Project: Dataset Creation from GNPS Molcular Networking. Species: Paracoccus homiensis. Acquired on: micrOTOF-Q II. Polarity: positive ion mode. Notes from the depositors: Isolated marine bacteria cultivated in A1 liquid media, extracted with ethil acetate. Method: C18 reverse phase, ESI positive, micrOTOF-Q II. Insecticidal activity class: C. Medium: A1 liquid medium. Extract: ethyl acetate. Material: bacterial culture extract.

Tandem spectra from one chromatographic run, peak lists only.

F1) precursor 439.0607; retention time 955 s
MZ=329.0723; height=38 / MZ=330.0750; height=46
MZ=335.0592; height=49 / MZ=357.0676; height=52
MZ=358.0788; height=74 / MZ=363.0549; height=52
MZ=391.0569; height=197 / MZ=392.0539; height=31
MZ=424.0373; height=32 / MZ=439.0580; height=999

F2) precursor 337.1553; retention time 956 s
MZ=103.0462; height=999 / MZ=105.0627; height=811
MZ=110.0495; height=646 / MZ=117.0617; height=658
MZ=130.0629; height=870 / MZ=145.0581; height=823
MZ=263.0749; height=635 / MZ=275.1634; height=764
MZ=289.0608; height=870 / MZ=319.1512; height=987

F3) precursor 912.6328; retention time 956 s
MZ=263.0005; height=601 / MZ=374.1522; height=693
MZ=382.2324; height=601 / MZ=437.1703; height=749
MZ=438.3049; height=760 / MZ=470.1234; height=670
MZ=477.2763; height=999 / MZ=478.2999; height=613
MZ=498.1604; height=624 / MZ=513.1291; height=704

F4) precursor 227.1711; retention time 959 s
MZ=91.0499; height=247 / MZ=93.0643; height=583
MZ=94.0663; height=178 / MZ=97.0613; height=999
MZ=99.0730; height=190 / MZ=107.0822; height=266
MZ=109.0909; height=200 / MZ=114.0794; height=195
MZ=116.0479; height=837 / MZ=149.1307; height=195

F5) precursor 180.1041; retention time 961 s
MZ=92.0474; height=179 / MZ=94.9867; height=85
MZ=104.0426; height=116 / MZ=105.0678; height=141
MZ=107.0579; height=103 / MZ=120.0437; height=999
MZ=121.0560; height=332 / MZ=137.0573; height=185
MZ=152.0750; height=235 / MZ=178.1643; height=103

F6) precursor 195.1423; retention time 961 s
MZ=92.0524; height=322 / MZ=93.0681; height=282
MZ=98.1056; height=288 / MZ=98.9968; height=268
MZ=107.0455; height=999 / MZ=108.0364; height=282
MZ=115.0453; height=302 / MZ=120.0412; height=563
MZ=121.0582; height=382 / MZ=126.9705; height=255

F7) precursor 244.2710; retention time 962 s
MZ=105.0761; height=272 / MZ=107.0655; height=291
MZ=109.1200; height=297 / MZ=115.0493; height=626
MZ=117.0559; height=999 / MZ=131.0579; height=310
MZ=148.0280; height=322 / MZ=160.0673; height=291
MZ=161.0553; height=272 / MZ=244.2720; height=354

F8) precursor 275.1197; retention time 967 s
MZ=103.0519; height=542 / MZ=107.0691; height=104
MZ=128.0440; height=111 / MZ=130.0634; height=999
MZ=255.0900; height=149 / MZ=256.1089; height=205
MZ=257.1054; height=411 / MZ=258.1066; height=122
MZ=260.0879; height=134 / MZ=275.1223; height=280

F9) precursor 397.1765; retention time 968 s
MZ=130.0623; height=85 / MZ=271.0863; height=97
MZ=273.1005; height=999 / MZ=274.1050; height=201
MZ=277.1351; height=94 / MZ=301.0943; height=172
MZ=305.1270; height=290 / MZ=333.1248; height=271
MZ=334.1227; height=101 / MZ=365.1474; height=204

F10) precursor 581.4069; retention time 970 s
MZ=105.0665; height=59 / MZ=107.0825; height=55
MZ=121.0999; height=47 / MZ=365.3152; height=63
MZ=383.3294; height=999 / MZ=384.3320; height=321
MZ=385.3327; height=49 / MZ=401.3396; height=626
MZ=402.3400; height=205 / MZ=545.3768; height=78

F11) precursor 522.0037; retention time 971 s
MZ=277.0011; height=999 / MZ=278.0054; height=168
MZ=278.9993; height=156 / MZ=325.0838; height=44
MZ=405.1393; height=34 / MZ=466.2956; height=33
MZ=467.2830; height=32 / MZ=503.9975; height=56
MZ=520.1624; height=34 / MZ=522.0015; height=300

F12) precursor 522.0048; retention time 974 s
MZ=273.0942; height=121 / MZ=277.0013; height=999
MZ=279.0134; height=168 / MZ=288.0810; height=210
MZ=315.1014; height=123 / MZ=319.1034; height=287
MZ=466.2788; height=129 / MZ=507.1829; height=146
MZ=520.2205; height=118 / MZ=522.0001; height=522

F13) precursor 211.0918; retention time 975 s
MZ=113.0395; height=44 / MZ=115.0533; height=999
MZ=116.0540; height=146 / MZ=139.0556; height=40
MZ=140.0483; height=224 / MZ=141.0512; height=57
MZ=168.0686; height=52 / MZ=169.0775; height=62
MZ=211.0917; height=53

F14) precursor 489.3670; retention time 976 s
MZ=100.0711; height=54 / MZ=105.0665; height=79
MZ=337.2493; height=203 / MZ=435.3349; height=999
MZ=436.3386; height=309 / MZ=437.3463; height=60
MZ=453.3383; height=92 / MZ=456.3391; height=138
MZ=469.1013; height=145 / MZ=470.1013; height=84

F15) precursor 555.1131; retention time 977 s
MZ=101.0017; height=999 / MZ=130.0622; height=340
MZ=276.0837; height=530 / MZ=279.1399; height=195
MZ=328.0523; height=378 / MZ=345.0299; height=230
MZ=376.0492; height=250 / MZ=406.0539; height=400
MZ=495.0840; height=242 / MZ=555.1086; height=664

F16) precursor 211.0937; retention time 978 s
MZ=115.0531; height=999 / MZ=116.0539; height=136
MZ=139.0526; height=58 / MZ=140.0486; height=335
MZ=141.0539; height=88 / MZ=142.0627; height=60
MZ=167.0612; height=47 / MZ=168.0673; height=84
MZ=169.0767; height=119 / MZ=211.0931; height=47

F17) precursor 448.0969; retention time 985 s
MZ=286.0844; height=90 / MZ=312.0867; height=122
MZ=328.0650; height=110 / MZ=344.0622; height=85
MZ=345.0675; height=999 / MZ=346.0717; height=223
MZ=347.0669; height=71 / MZ=373.0619; height=304
MZ=374.0634; height=71 / MZ=448.0945; height=164

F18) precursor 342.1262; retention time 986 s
MZ=91.0538; height=699 / MZ=103.0635; height=630
MZ=130.0682; height=999 / MZ=253.0509; height=789
MZ=271.2028; height=740 / MZ=285.0810; height=689
MZ=290.2093; height=709 / MZ=296.1280; height=689
MZ=322.1634; height=630 / MZ=325.2328; height=879

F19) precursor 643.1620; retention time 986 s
MZ=160.0793; height=272 / MZ=259.9565; height=356
MZ=291.1048; height=270 / MZ=292.9988; height=749
MZ=294.9895; height=281 / MZ=373.2820; height=300
MZ=418.0569; height=270 / MZ=431.2770; height=742
MZ=452.0645; height=999 / MZ=641.1743; height=449

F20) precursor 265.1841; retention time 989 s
MZ=91.0493; height=804 / MZ=95.0781; height=448
MZ=103.0527; height=733 / MZ=105.0634; height=928
MZ=107.0826; height=999 / MZ=110.0825; height=331
MZ=111.0414; height=629 / MZ=117.0667; height=474
MZ=135.1129; height=292 / MZ=183.0547; height=292

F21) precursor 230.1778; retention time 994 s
MZ=86.0915; height=332 / MZ=91.0488; height=596
MZ=93.0639; height=999 / MZ=95.0838; height=491
MZ=97.0663; height=336 / MZ=99.0793; height=743
MZ=107.0784; height=680 / MZ=108.0860; height=361
MZ=128.1074; height=290 / MZ=135.0757; height=378

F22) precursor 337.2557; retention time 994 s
MZ=109.1103; height=240 / MZ=130.0686; height=318
MZ=277.1090; height=504 / MZ=289.0922; height=294
MZ=295.1128; height=999 / MZ=301.0398; height=333
MZ=308.0482; height=338 / MZ=309.0252; height=362
MZ=319.2389; height=607 / MZ=335.1520; height=407

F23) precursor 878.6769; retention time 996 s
MZ=355.2610; height=625 / MZ=364.3062; height=500
MZ=381.3137; height=845 / MZ=382.3163; height=983
MZ=400.3300; height=722 / MZ=470.3840; height=643
MZ=471.3867; height=968 / MZ=472.3862; height=509
MZ=862.6461; height=900 / MZ=863.6484; height=999

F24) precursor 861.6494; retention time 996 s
MZ=355.2637; height=348 / MZ=363.3005; height=527
MZ=364.3085; height=563 / MZ=381.3149; height=879
MZ=382.3174; height=999 / MZ=399.3218; height=669
MZ=400.3278; height=947 / MZ=417.3362; height=647
MZ=418.3380; height=777 / MZ=454.3509; height=233

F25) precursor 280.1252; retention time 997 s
MZ=102.9892; height=445 / MZ=105.0731; height=638
MZ=108.0291; height=578 / MZ=111.0745; height=457
MZ=115.0501; height=999 / MZ=122.0332; height=361
MZ=132.0392; height=530 / MZ=135.0488; height=602
MZ=260.1258; height=506 / MZ=278.1245; height=674

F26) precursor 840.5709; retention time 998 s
MZ=258.1407; height=49 / MZ=277.0895; height=77
MZ=355.2677; height=121 / MZ=375.1936; height=70
MZ=431.2790; height=480 / MZ=432.2808; height=660
MZ=433.2766; height=450 / MZ=434.2563; height=93
MZ=435.2253; height=999 / MZ=436.2198; height=112

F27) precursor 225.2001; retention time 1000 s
MZ=100.1069; height=999 / MZ=105.0669; height=141
MZ=109.0038; height=80 / MZ=109.0706; height=107
MZ=124.0173; height=126 / MZ=133.0838; height=86
MZ=135.0255; height=126 / MZ=141.1062; height=116
MZ=143.0972; height=141 / MZ=178.0325; height=89

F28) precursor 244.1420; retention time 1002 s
MZ=103.0520; height=124 / MZ=115.0533; height=644
MZ=116.0549; height=175 / MZ=128.0600; height=644
MZ=129.0675; height=999 / MZ=130.0687; height=199
MZ=141.0710; height=139 / MZ=155.0688; height=80
MZ=156.0838; height=139 / MZ=212.1053; height=96

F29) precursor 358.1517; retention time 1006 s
MZ=95.0799; height=97 / MZ=106.0431; height=43
MZ=109.0952; height=36 / MZ=131.0295; height=49
MZ=293.2466; height=257 / MZ=294.2469; height=115
MZ=313.0846; height=55 / MZ=341.1036; height=37
MZ=356.2690; height=297 / MZ=358.1499; height=999

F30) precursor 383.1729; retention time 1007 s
MZ=146.0584; height=108 / MZ=261.1005; height=199
MZ=266.1285; height=999 / MZ=267.1268; height=328
MZ=294.1155; height=203 / MZ=304.0916; height=101
MZ=321.1122; height=122 / MZ=340.3127; height=102
MZ=365.1563; height=138 / MZ=381.2932; height=116

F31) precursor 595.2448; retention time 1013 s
MZ=291.0910; height=298 / MZ=302.2653; height=775
MZ=303.1103; height=999 / MZ=319.1229; height=275
MZ=337.1402; height=417 / MZ=353.1475; height=562
MZ=354.1506; height=355 / MZ=574.4223; height=431
MZ=575.4241; height=414 / MZ=593.4097; height=332

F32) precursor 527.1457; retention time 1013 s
MZ=261.0049; height=66 / MZ=312.1024; height=70
MZ=368.0898; height=480 / MZ=369.0859; height=88
MZ=396.0863; height=211 / MZ=397.0927; height=77
MZ=412.2822; height=84 / MZ=424.0791; height=999
MZ=425.0797; height=178 / MZ=527.1455; height=208

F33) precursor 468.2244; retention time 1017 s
MZ=167.0606; height=37 / MZ=266.1265; height=999
MZ=267.1313; height=174 / MZ=294.1199; height=935
MZ=295.1234; height=168 / MZ=339.2621; height=56
MZ=399.3230; height=44 / MZ=414.2979; height=460
MZ=415.3012; height=121 / MZ=432.3092; height=62

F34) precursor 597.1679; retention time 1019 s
MZ=160.0842; height=71 / MZ=261.0147; height=77
MZ=271.0732; height=77 / MZ=290.1060; height=99
MZ=302.0995; height=76 / MZ=303.1108; height=224
MZ=353.1549; height=207 / MZ=355.2526; height=86
MZ=566.0780; height=71 / MZ=597.1738; height=999

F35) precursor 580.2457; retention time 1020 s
MZ=117.0550; height=40 / MZ=145.0567; height=38
MZ=160.0730; height=99 / MZ=301.1320; height=133
MZ=333.1488; height=87 / MZ=357.1253; height=47
MZ=516.1827; height=36 / MZ=548.2210; height=88
MZ=562.2230; height=37 / MZ=580.2408; height=999

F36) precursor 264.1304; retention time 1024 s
MZ=106.0381; height=192 / MZ=121.0494; height=999
MZ=122.0547; height=199 / MZ=123.0647; height=269
MZ=133.0488; height=86 / MZ=139.0197; height=65
MZ=148.0620; height=399 / MZ=164.0143; height=197
MZ=196.0684; height=172 / MZ=208.0695; height=78

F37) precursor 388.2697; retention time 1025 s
MZ=96.0390; height=155 / MZ=311.1978; height=743
MZ=312.1998; height=159 / MZ=322.2401; height=459
MZ=324.1530; height=447 / MZ=325.1578; height=313
MZ=368.1387; height=201 / MZ=369.2394; height=999
MZ=370.2466; height=436 / MZ=386.1558; height=283

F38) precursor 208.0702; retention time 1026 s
MZ=105.0256; height=189 / MZ=106.0421; height=999
MZ=107.0411; height=631 / MZ=108.0659; height=115
MZ=111.1115; height=138 / MZ=112.0057; height=184
MZ=120.0415; height=525 / MZ=121.0471; height=470
MZ=164.0155; height=120 / MZ=208.0689; height=424

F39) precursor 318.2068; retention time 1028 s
MZ=117.0538; height=34 / MZ=129.0623; height=22
MZ=130.0572; height=26 / MZ=143.0764; height=24
MZ=156.0819; height=23 / MZ=258.1819; height=79
MZ=259.1833; height=25 / MZ=286.1761; height=474
MZ=287.1857; height=65 / MZ=318.2047; height=999

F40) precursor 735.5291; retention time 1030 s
MZ=102.0915; height=126 / MZ=144.1035; height=45
MZ=264.1241; height=429 / MZ=285.1964; height=41
MZ=342.1700; height=189 / MZ=343.1753; height=75
MZ=457.3945; height=47 / MZ=493.3969; height=397
MZ=494.3964; height=115 / MZ=735.5237; height=999

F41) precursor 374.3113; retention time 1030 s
MZ=91.0496; height=56 / MZ=100.0692; height=77
MZ=105.0678; height=127 / MZ=107.0840; height=132
MZ=321.2520; height=147 / MZ=339.2680; height=387
MZ=340.2662; height=129 / MZ=355.2610; height=178
MZ=356.2919; height=999 / MZ=357.2931; height=374

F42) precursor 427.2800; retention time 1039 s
MZ=297.0365; height=261 / MZ=298.0483; height=375
MZ=315.2297; height=364 / MZ=355.2554; height=754
MZ=373.2701; height=439 / MZ=391.2499; height=306
MZ=399.2902; height=816 / MZ=400.2860; height=347
MZ=409.2753; height=999 / MZ=410.2793; height=452

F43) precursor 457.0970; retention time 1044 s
MZ=321.0880; height=287 / MZ=326.0719; height=390
MZ=337.0623; height=134 / MZ=353.0606; height=181
MZ=354.0671; height=420 / MZ=355.0693; height=125
MZ=382.0631; height=328 / MZ=400.0738; height=999
MZ=401.0790; height=240 / MZ=457.0935; height=519

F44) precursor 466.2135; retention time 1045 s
MZ=130.0638; height=279 / MZ=337.2506; height=88
MZ=355.2599; height=122 / MZ=412.2804; height=257
MZ=414.2985; height=550 / MZ=415.2987; height=121
MZ=430.2934; height=999 / MZ=431.2982; height=295
MZ=432.3044; height=97 / MZ=448.3113; height=62

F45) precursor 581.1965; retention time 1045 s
MZ=291.1103; height=111 / MZ=301.1281; height=60
MZ=303.1118; height=86 / MZ=343.2520; height=82
MZ=353.1472; height=714 / MZ=354.1530; height=190
MZ=553.1001; height=68 / MZ=579.1677; height=39
MZ=579.3110; height=34 / MZ=581.1990; height=999

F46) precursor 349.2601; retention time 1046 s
MZ=197.0967; height=519 / MZ=273.1041; height=599
MZ=287.0747; height=999 / MZ=292.0832; height=510
MZ=295.2547; height=729 / MZ=297.2929; height=559
MZ=303.1478; height=510 / MZ=304.2278; height=519
MZ=329.0849; height=579 / MZ=347.1131; height=510

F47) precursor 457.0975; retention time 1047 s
MZ=321.0881; height=273 / MZ=326.0729; height=366
MZ=327.0712; height=114 / MZ=337.0646; height=177
MZ=353.0616; height=188 / MZ=354.0680; height=406
MZ=382.0614; height=394 / MZ=400.0737; height=999
MZ=401.0752; height=223 / MZ=457.0951; height=498

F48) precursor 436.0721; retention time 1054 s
MZ=292.0393; height=233 / MZ=357.0044; height=192
MZ=360.0137; height=144 / MZ=374.0241; height=221
MZ=385.2302; height=239 / MZ=389.0327; height=314
MZ=403.2225; height=129 / MZ=404.0462; height=999
MZ=418.1565; height=129 / MZ=422.0505; height=312

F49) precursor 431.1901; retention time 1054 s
MZ=105.0656; height=719 / MZ=260.9992; height=579
MZ=316.0962; height=999 / MZ=334.1007; height=752
MZ=339.1373; height=726 / MZ=360.1256; height=772
MZ=368.1278; height=653 / MZ=412.3388; height=726
MZ=429.1989; height=599 / MZ=429.3575; height=965

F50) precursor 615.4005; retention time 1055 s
MZ=288.1089; height=18 / MZ=308.1077; height=16
MZ=515.3818; height=404 / MZ=516.3840; height=99
MZ=517.3909; height=15 / MZ=560.3207; height=15
MZ=595.2071; height=16 / MZ=613.2124; height=20
MZ=613.3721; height=61 / MZ=615.3967; height=999

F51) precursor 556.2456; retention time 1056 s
MZ=117.0930; height=378 / MZ=273.1025; height=276
MZ=303.1137; height=635 / MZ=305.1261; height=277
MZ=333.1219; height=494 / MZ=464.2010; height=302
MZ=496.2141; height=702 / MZ=524.2155; height=580
MZ=541.3929; height=471 / MZ=556.2495; height=999

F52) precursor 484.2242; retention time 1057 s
MZ=117.0597; height=122 / MZ=145.0547; height=133
MZ=160.0768; height=121 / MZ=261.1003; height=194
MZ=275.1237; height=96 / MZ=293.1255; height=187
MZ=388.1367; height=105 / MZ=420.1710; height=166
MZ=452.1911; height=109 / MZ=484.2189; height=999

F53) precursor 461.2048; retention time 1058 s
MZ=146.0600; height=171 / MZ=267.1147; height=999
MZ=340.1627; height=431 / MZ=368.1452; height=909
MZ=415.1951; height=266 / MZ=428.1466; height=187
MZ=429.1013; height=269 / MZ=445.1314; height=212
MZ=445.2898; height=144 / MZ=459.2914; height=179

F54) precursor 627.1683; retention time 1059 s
MZ=160.0762; height=167 / MZ=277.0016; height=999
MZ=278.0047; height=129 / MZ=278.9982; height=158
MZ=351.1679; height=99 / MZ=404.0434; height=139
MZ=436.0678; height=529 / MZ=437.0741; height=132
MZ=438.0663; height=83 / MZ=627.1642; height=245

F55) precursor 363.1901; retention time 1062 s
MZ=263.1042; height=392 / MZ=264.0989; height=82
MZ=275.1027; height=216 / MZ=295.1314; height=999
MZ=296.1357; height=234 / MZ=303.1110; height=131
MZ=307.1278; height=321 / MZ=331.1646; height=516
MZ=332.1646; height=144 / MZ=363.1912; height=545

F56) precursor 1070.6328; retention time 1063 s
MZ=302.2041; height=74 / MZ=332.1594; height=124
MZ=339.1122; height=83 / MZ=403.1878; height=119
MZ=409.2836; height=106 / MZ=556.3062; height=111
MZ=573.3110; height=82 / MZ=590.1221; height=75
MZ=644.3815; height=104 / MZ=1070.6321; height=999

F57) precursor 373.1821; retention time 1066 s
MZ=105.0571; height=91 / MZ=111.0304; height=107
MZ=130.0667; height=391 / MZ=261.0096; height=87
MZ=310.2755; height=91 / MZ=319.2288; height=119
MZ=337.2504; height=143 / MZ=355.2585; height=304
MZ=371.2678; height=999 / MZ=373.1876; height=430

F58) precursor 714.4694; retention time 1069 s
MZ=102.0886; height=239 / MZ=334.2001; height=764
MZ=335.1994; height=299 / MZ=381.2740; height=404
MZ=382.2758; height=143 / MZ=575.5053; height=371
MZ=576.4919; height=196 / MZ=581.3920; height=999
MZ=582.3917; height=401 / MZ=714.4765; height=456

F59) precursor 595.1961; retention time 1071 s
MZ=130.0639; height=286 / MZ=145.0560; height=96
MZ=160.0744; height=647 / MZ=183.0532; height=89
MZ=289.1317; height=236 / MZ=305.1277; height=387
MZ=306.1321; height=125 / MZ=355.1838; height=95
MZ=404.0962; height=999 / MZ=405.1089; height=367

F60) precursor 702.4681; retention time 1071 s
MZ=100.0377; height=84 / MZ=102.0910; height=280
MZ=334.1924; height=738 / MZ=335.2078; height=120
MZ=369.2727; height=588 / MZ=370.2747; height=156
MZ=401.2350; height=107 / MZ=569.3871; height=999
MZ=570.3900; height=415 / MZ=702.4603; height=338

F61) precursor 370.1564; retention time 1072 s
MZ=109.0976; height=400 / MZ=120.0424; height=430
MZ=296.0715; height=400 / MZ=312.0659; height=497
MZ=317.2114; height=384 / MZ=319.0117; height=666
MZ=326.1796; height=476 / MZ=342.1608; height=738
MZ=351.1194; height=364 / MZ=370.1556; height=999

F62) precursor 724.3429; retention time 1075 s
MZ=130.0630; height=290 / MZ=295.1439; height=999
MZ=327.1462; height=216 / MZ=345.1567; height=637
MZ=413.3041; height=437 / MZ=431.1930; height=558
MZ=432.1954; height=201 / MZ=453.2952; height=257
MZ=517.2258; height=327 / MZ=535.2330; height=200

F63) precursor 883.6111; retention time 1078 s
MZ=341.0670; height=108 / MZ=417.1407; height=95
MZ=420.1433; height=182 / MZ=430.3095; height=94
MZ=453.2987; height=853 / MZ=454.0075; height=100
MZ=454.2988; height=999 / MZ=455.2968; height=514
MZ=456.3009; height=93 / MZ=457.2216; height=135

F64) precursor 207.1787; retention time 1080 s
MZ=91.0486; height=539 / MZ=93.0657; height=318
MZ=95.0823; height=999 / MZ=97.0616; height=380
MZ=97.9971; height=362 / MZ=103.0502; height=919
MZ=105.0648; height=990 / MZ=123.1308; height=371
MZ=132.0618; height=371 / MZ=149.0516; height=345

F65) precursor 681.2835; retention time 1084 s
MZ=261.0089; height=276 / MZ=275.0889; height=285
MZ=319.1216; height=999 / MZ=323.0820; height=285
MZ=327.1703; height=321 / MZ=347.0581; height=269
MZ=353.1477; height=269 / MZ=373.0603; height=305
MZ=419.1772; height=276 / MZ=631.3281; height=272

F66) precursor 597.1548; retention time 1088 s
MZ=160.0777; height=284 / MZ=261.0072; height=999
MZ=372.0706; height=175 / MZ=373.0719; height=210
MZ=392.0383; height=215 / MZ=420.0725; height=977
MZ=421.0775; height=189 / MZ=422.0690; height=244
MZ=565.1290; height=262 / MZ=597.1495; height=698

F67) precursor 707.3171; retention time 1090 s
MZ=155.0716; height=112 / MZ=327.1389; height=297
MZ=345.1512; height=999 / MZ=346.1517; height=193
MZ=363.1697; height=128 / MZ=413.1776; height=111
MZ=431.1886; height=408 / MZ=449.1992; height=174
MZ=517.2295; height=180 / MZ=535.2319; height=146

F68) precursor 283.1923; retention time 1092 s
MZ=91.0494; height=310 / MZ=105.0674; height=999
MZ=106.0693; height=164 / MZ=107.0783; height=399
MZ=109.0885; height=212 / MZ=111.0773; height=108
MZ=119.0831; height=351 / MZ=137.0598; height=106
MZ=149.1095; height=106 / MZ=167.0620; height=199

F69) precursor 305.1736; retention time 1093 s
MZ=105.0765; height=28 / MZ=107.0531; height=39
MZ=115.0519; height=37 / MZ=125.0888; height=32
MZ=130.0679; height=94 / MZ=272.0007; height=30
MZ=284.0721; height=32 / MZ=287.1943; height=72
MZ=289.1731; height=28 / MZ=305.1711; height=999

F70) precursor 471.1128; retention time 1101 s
MZ=335.1052; height=75 / MZ=340.0860; height=74
MZ=367.0768; height=97 / MZ=368.0846; height=999
MZ=369.0862; height=269 / MZ=370.0833; height=88
MZ=396.0793; height=250 / MZ=397.0823; height=62
MZ=414.0889; height=59 / MZ=471.1117; height=248

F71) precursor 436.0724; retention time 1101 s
MZ=123.0245; height=77 / MZ=124.0326; height=60
MZ=261.0063; height=999 / MZ=262.0105; height=150
MZ=263.0037; height=71 / MZ=358.0481; height=111
MZ=359.0606; height=75 / MZ=367.2963; height=57
MZ=390.0654; height=65 / MZ=406.0601; height=126

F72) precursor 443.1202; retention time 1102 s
MZ=303.0720; height=383 / MZ=318.0496; height=250
MZ=327.0301; height=213 / MZ=345.0831; height=255
MZ=349.1127; height=454 / MZ=365.0870; height=971
MZ=377.1043; height=323 / MZ=393.0823; height=901
MZ=425.1065; height=999 / MZ=426.1182; height=233

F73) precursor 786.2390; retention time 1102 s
MZ=276.9987; height=999 / MZ=278.0033; height=140
MZ=278.9919; height=145 / MZ=312.1362; height=121
MZ=404.0426; height=289 / MZ=436.0652; height=260
MZ=510.2358; height=486 / MZ=511.2417; height=306
MZ=754.1978; height=223 / MZ=786.2343; height=921

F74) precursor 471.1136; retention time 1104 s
MZ=335.1040; height=76 / MZ=340.0812; height=65
MZ=367.0769; height=126 / MZ=368.0850; height=999
MZ=369.0857; height=241 / MZ=370.0870; height=70
MZ=396.0794; height=279 / MZ=397.0815; height=71
MZ=414.0899; height=41 / MZ=471.1101; height=248

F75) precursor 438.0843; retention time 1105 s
MZ=123.0242; height=87 / MZ=130.0641; height=106
MZ=261.0059; height=999 / MZ=262.0060; height=107
MZ=263.0039; height=171 / MZ=358.0555; height=146
MZ=359.0584; height=146 / MZ=390.0426; height=89
MZ=406.0561; height=72 / MZ=407.0602; height=55

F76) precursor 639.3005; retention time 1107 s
MZ=130.0638; height=789 / MZ=131.0683; height=92
MZ=145.0536; height=126 / MZ=160.0758; height=799
MZ=161.0802; height=102 / MZ=312.1347; height=91
MZ=351.1732; height=152 / MZ=510.2365; height=999
MZ=511.2391; height=405 / MZ=639.2943; height=796

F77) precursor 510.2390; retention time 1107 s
MZ=117.0582; height=474 / MZ=130.0645; height=94
MZ=145.0506; height=633 / MZ=160.0755; height=999
MZ=314.1315; height=103 / MZ=319.1433; height=173
MZ=328.1523; height=276 / MZ=329.1588; height=121
MZ=351.1370; height=95 / MZ=355.2576; height=308

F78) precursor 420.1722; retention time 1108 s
MZ=261.1040; height=97 / MZ=275.1153; height=160
MZ=287.1179; height=519 / MZ=288.1200; height=300
MZ=292.1015; height=211 / MZ=293.1083; height=257
MZ=301.1288; height=268 / MZ=311.1134; height=999
MZ=312.1214; height=378 / MZ=420.1706; height=937

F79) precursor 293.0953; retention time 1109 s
MZ=105.0767; height=59 / MZ=119.0894; height=94
MZ=149.0204; height=154 / MZ=251.0792; height=202
MZ=261.0638; height=119 / MZ=262.0663; height=120
MZ=279.0765; height=999 / MZ=280.0853; height=280
MZ=291.2386; height=70 / MZ=293.0962; height=345

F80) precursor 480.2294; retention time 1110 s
MZ=117.0557; height=159 / MZ=130.0643; height=687
MZ=131.0678; height=66 / MZ=132.0769; height=45
MZ=142.0650; height=43 / MZ=145.0523; height=466
MZ=146.0558; height=42 / MZ=160.0764; height=999
MZ=161.0791; height=128 / MZ=351.1722; height=33

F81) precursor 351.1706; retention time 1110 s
MZ=98.9830; height=939 / MZ=107.0912; height=686
MZ=109.0976; height=999 / MZ=145.0495; height=987
MZ=262.0664; height=590 / MZ=274.9759; height=831
MZ=279.0977; height=602 / MZ=291.1155; height=819
MZ=304.1308; height=806 / MZ=349.2842; height=806

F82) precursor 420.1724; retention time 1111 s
MZ=275.1211; height=199 / MZ=283.1169; height=99
MZ=287.1185; height=396 / MZ=288.1201; height=193
MZ=293.1049; height=256 / MZ=297.1068; height=99
MZ=301.1341; height=330 / MZ=311.1189; height=999
MZ=312.1201; height=296 / MZ=420.1688; height=818

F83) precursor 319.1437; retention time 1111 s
MZ=105.0741; height=297 / MZ=111.0194; height=239
MZ=259.1029; height=252 / MZ=261.0056; height=657
MZ=275.1164; height=396 / MZ=278.2630; height=244
MZ=289.1119; height=223 / MZ=304.1161; height=433
MZ=317.1253; height=999 / MZ=317.3231; height=561

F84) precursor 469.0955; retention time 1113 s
MZ=335.1130; height=62 / MZ=340.0764; height=65
MZ=351.0842; height=60 / MZ=367.0782; height=150
MZ=368.0822; height=999 / MZ=369.0915; height=159
MZ=396.0814; height=227 / MZ=414.0934; height=55
MZ=415.3223; height=100 / MZ=469.0927; height=346

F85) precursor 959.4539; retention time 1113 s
MZ=130.0621; height=105 / MZ=160.0740; height=176
MZ=161.0804; height=102 / MZ=320.1485; height=66
MZ=351.1688; height=373 / MZ=352.1780; height=211
MZ=480.2259; height=917 / MZ=481.2294; height=999
MZ=482.2294; height=250 / MZ=484.2141; height=82

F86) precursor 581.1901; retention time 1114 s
MZ=130.0663; height=57 / MZ=277.1191; height=49
MZ=291.1223; height=66 / MZ=296.1204; height=48
MZ=303.1141; height=94 / MZ=321.1077; height=49
MZ=353.1536; height=151 / MZ=354.1520; height=76
MZ=579.3252; height=51 / MZ=581.1898; height=999

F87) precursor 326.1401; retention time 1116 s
MZ=91.0517; height=82 / MZ=98.9795; height=999
MZ=103.0533; height=83 / MZ=130.0706; height=212
MZ=158.0674; height=90 / MZ=273.1880; height=80
MZ=275.2073; height=145 / MZ=293.1989; height=116
MZ=296.1372; height=63 / MZ=326.1370; height=481

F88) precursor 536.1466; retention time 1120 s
MZ=301.0718; height=81 / MZ=351.1875; height=83
MZ=391.1083; height=493 / MZ=391.2881; height=75
MZ=392.1116; height=156 / MZ=419.0996; height=290
MZ=447.0981; height=999 / MZ=448.0948; height=162
MZ=533.2957; height=70 / MZ=536.1483; height=363

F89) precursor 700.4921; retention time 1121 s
MZ=301.0816; height=318 / MZ=309.2547; height=169
MZ=312.1279; height=221 / MZ=318.2048; height=348
MZ=373.2694; height=311 / MZ=383.2827; height=166
MZ=391.2823; height=999 / MZ=392.2850; height=314
MZ=413.2615; height=191 / MZ=682.5068; height=160

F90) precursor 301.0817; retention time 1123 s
MZ=255.0870; height=62 / MZ=256.0994; height=21
MZ=266.0761; height=21 / MZ=267.0887; height=65
MZ=268.0988; height=74 / MZ=269.1055; height=35
MZ=274.0617; height=13 / MZ=298.0575; height=24
MZ=299.0648; height=104 / MZ=301.0782; height=999

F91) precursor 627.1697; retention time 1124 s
MZ=160.0757; height=133 / MZ=277.0017; height=999
MZ=278.0018; height=162 / MZ=278.9973; height=122
MZ=404.0387; height=183 / MZ=436.0683; height=579
MZ=437.0733; height=110 / MZ=438.0664; height=72
MZ=595.1417; height=114 / MZ=627.1699; height=208

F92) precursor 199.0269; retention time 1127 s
MZ=95.0803; height=435 / MZ=96.0534; height=406
MZ=97.0174; height=415 / MZ=98.0549; height=999
MZ=100.0704; height=485 / MZ=103.0501; height=534
MZ=121.1058; height=376 / MZ=123.0244; height=485
MZ=128.0455; height=455 / MZ=197.1185; height=396

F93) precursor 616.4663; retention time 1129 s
MZ=117.0883; height=343 / MZ=160.0757; height=244
MZ=277.0027; height=222 / MZ=291.2121; height=507
MZ=301.0767; height=161 / MZ=328.1578; height=575
MZ=349.2498; height=321 / MZ=599.4413; height=852
MZ=600.4286; height=424 / MZ=616.4644; height=999

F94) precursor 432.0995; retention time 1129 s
MZ=267.0904; height=52 / MZ=270.0901; height=86
MZ=288.0490; height=53 / MZ=296.0927; height=114
MZ=328.0649; height=113 / MZ=329.0731; height=999
MZ=330.0753; height=197 / MZ=331.0724; height=47
MZ=357.0687; height=270 / MZ=432.1002; height=129

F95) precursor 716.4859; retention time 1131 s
MZ=102.0888; height=152 / MZ=334.1964; height=750
MZ=335.1993; height=176 / MZ=383.2888; height=589
MZ=384.2894; height=147 / MZ=401.2433; height=151
MZ=575.4987; height=278 / MZ=583.4046; height=999
MZ=584.4074; height=349 / MZ=716.4791; height=560

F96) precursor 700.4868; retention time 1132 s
MZ=102.0873; height=122 / MZ=307.1851; height=102
MZ=318.2036; height=999 / MZ=319.2104; height=129
MZ=367.2893; height=114 / MZ=383.2866; height=315
MZ=567.4056; height=149 / MZ=568.4089; height=108
MZ=698.3539; height=157 / MZ=700.4842; height=759

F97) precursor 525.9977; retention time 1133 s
MZ=289.1746; height=284 / MZ=383.9952; height=240
MZ=432.0005; height=581 / MZ=435.9712; height=227
MZ=450.9955; height=338 / MZ=463.9742; height=396
MZ=477.9971; height=179 / MZ=478.9969; height=999
MZ=480.9949; height=202 / MZ=497.9930; height=638

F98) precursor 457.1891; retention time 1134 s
MZ=296.1174; height=40 / MZ=314.1277; height=999
MZ=315.1292; height=239 / MZ=342.1218; height=394
MZ=343.1321; height=67

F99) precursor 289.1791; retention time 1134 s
MZ=110.0935; height=571 / MZ=115.0428; height=571
MZ=120.0370; height=745 / MZ=130.0879; height=602
MZ=132.0873; height=745 / MZ=261.0069; height=714
MZ=262.0079; height=555 / MZ=264.1411; height=666
MZ=275.0921; height=682 / MZ=276.0938; height=999

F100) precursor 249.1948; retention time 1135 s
MZ=91.0483; height=600 / MZ=95.0761; height=288
MZ=105.0682; height=999 / MZ=109.0605; height=355
MZ=115.0522; height=270 / MZ=116.0940; height=294
MZ=117.0653; height=693 / MZ=119.0790; height=638
MZ=123.1125; height=294 / MZ=133.1055; height=270
